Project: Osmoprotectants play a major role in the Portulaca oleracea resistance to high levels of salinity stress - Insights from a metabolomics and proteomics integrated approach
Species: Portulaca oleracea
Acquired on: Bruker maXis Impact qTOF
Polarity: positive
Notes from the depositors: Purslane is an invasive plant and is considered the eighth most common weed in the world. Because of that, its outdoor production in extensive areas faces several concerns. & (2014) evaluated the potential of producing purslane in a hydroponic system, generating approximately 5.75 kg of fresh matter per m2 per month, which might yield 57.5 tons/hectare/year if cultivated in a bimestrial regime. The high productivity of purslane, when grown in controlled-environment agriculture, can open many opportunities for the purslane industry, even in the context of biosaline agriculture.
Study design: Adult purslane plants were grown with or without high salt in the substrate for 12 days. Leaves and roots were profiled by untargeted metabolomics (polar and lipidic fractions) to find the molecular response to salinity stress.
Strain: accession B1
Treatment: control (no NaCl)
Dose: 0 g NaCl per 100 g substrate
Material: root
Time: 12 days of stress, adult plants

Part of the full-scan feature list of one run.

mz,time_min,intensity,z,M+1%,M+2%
344.2,3.44,1.3e3,-,-,-
719.5,3.44,1.1e3,-,-,-
751.5,3.44,9.6e2,-,-,-
323.1,3.45,2.5e3,-,-,-
941.6,3.45,1.7e3,-,-,-
378.9,3.45,9.6e2,-,-,-
368.4,3.46,1.1e3,-,-,-
416.4,3.46,8.8e2,-,-,-
425.4,3.47,2.0e3,-,-,-
286.1,3.47,1.0e3,-,-,-
436.3,3.47,9.2e2,-,-,-
353.3,3.47,8.8e2,-,-,-
760.5,3.47,1.6e3,1,62,-
409.4,3.47,1.4e3,-,-,-
327.2,3.48,1.8e3,-,-,-
359.3,3.48,1.0e3,-,-,-
816.9,3.48,9.9e2,-,-,-
838.6,3.48,9.7e2,-,-,-
429.5,3.48,9.5e2,-,-,-
738.5,3.49,2.1e3,-,-,-
323.1,3.50,2.0e3,1,35,-
481.4,3.50,1.2e3,-,-,-
438.4,3.50,9.2e2,-,-,-
770.6,3.50,9.1e2,-,-,-
388.3,3.51,1.3e3,-,-,-
509.8,3.51,9.0e2,-,-,-
482.4,3.51,8.4e2,-,-,-
916.5,3.51,1.9e3,-,-,-
450.4,3.51,1.4e3,-,-,-
443.4,3.51,1.4e3,-,-,-
758.8,3.51,1.1e3,-,-,-
732.6,3.51,9.9e2,-,-,-
371.2,3.51,8.7e2,-,-,-
465.4,3.52,2.2e3,-,-,-
409.4,3.52,1.4e3,-,-,-
425.4,3.52,9.5e2,-,-,-
439.4,3.52,9.4e2,-,-,-
479.4,3.52,8.7e2,-,-,-
362.9,3.54,1.6e3,-,-,-
295.9,3.54,8.2e2,-,-,-
735.6,3.55,8.4e2,-,-,-
307.2,3.56,2.5e3,-,-,-
409.4,3.56,1.8e3,-,-,-
917.5,3.56,1.2e3,-,-,-
797.6,3.56,9.1e2,-,-,-
301.1,3.56,2.0e3,-,-,-
848.5,3.56,1.9e3,1,49,-
759.2,3.56,1.0e3,-,-,-
466.4,3.56,9.5e2,-,-,-
424.4,3.56,9.2e2,-,-,-
327.2,3.57,1.7e3,-,-,-
778.2,3.57,9.9e2,-,-,-
700.8,3.58,1.2e3,-,-,-
430.9,3.59,8.4e2,-,-,-
796.5,3.61,1.2e3,-,-,-
722.5,3.61,8.6e2,-,-,-
734.6,3.61,1.5e3,-,-,-
1013.2,3.61,9.2e2,-,-,-
794.5,3.62,9.0e2,-,-,-
363.3,3.62,8.4e2,-,-,-
327.2,3.63,1.8e3,-,-,-
360.3,3.63,8.8e2,-,-,-
331.9,3.63,8.2e2,-,-,-
962.7,3.65,1.9e3,1,94,-
587.6,3.65,9.9e2,-,-,-
323.1,3.66,2.3e3,-,-,-
324.2,3.66,1.0e3,-,-,-
354.3,3.66,8.6e2,-,-,-
793.5,3.66,1.7e3,-,-,-
512.4,3.66,1.1e3,-,-,-
353.3,3.66,1.0e3,-,-,-
778.6,3.67,2.0e3,1,39,-
586.6,3.68,1.7e3,-,-,-
896.6,3.68,9.2e2,-,-,-
295.9,3.68,8.6e2,-,-,-
371.3,3.69,2.4e3,-,-,-
587.5,3.69,1.7e3,1,51,-
641.5,3.69,1.3e3,-,-,-
471.8,3.69,1.3e3,-,-,-
286.1,3.69,8.4e2,-,-,-
307.2,3.70,2.4e3,-,-,-
772.6,3.70,1.8e3,1,58,-
461.4,3.70,1.2e3,-,-,-
926.2,3.70,8.5e2,-,-,-
489.8,3.70,8.2e2,-,-,-
810.1,3.71,8.6e2,-,-,-
506.8,3.71,8.4e2,-,-,-
301.1,3.71,1.7e3,-,-,-
806.6,3.71,1.2e3,-,-,-
925.7,3.71,9.3e2,-,-,-
323.1,3.72,2.6e3,-,-,-
786.6,3.72,1.6e3,-,-,-
746.6,3.72,9.2e2,-,-,-
340.3,3.72,8.6e2,-,-,-
693.5,3.73,9.2e2,-,-,-
1100.3,3.73,8.4e2,-,-,-
720.2,3.74,1.1e3,-,-,-
406.3,3.74,9.7e2,-,-,-
286.1,3.74,8.9e2,-,-,-
371.3,3.75,2.6e3,-,-,-
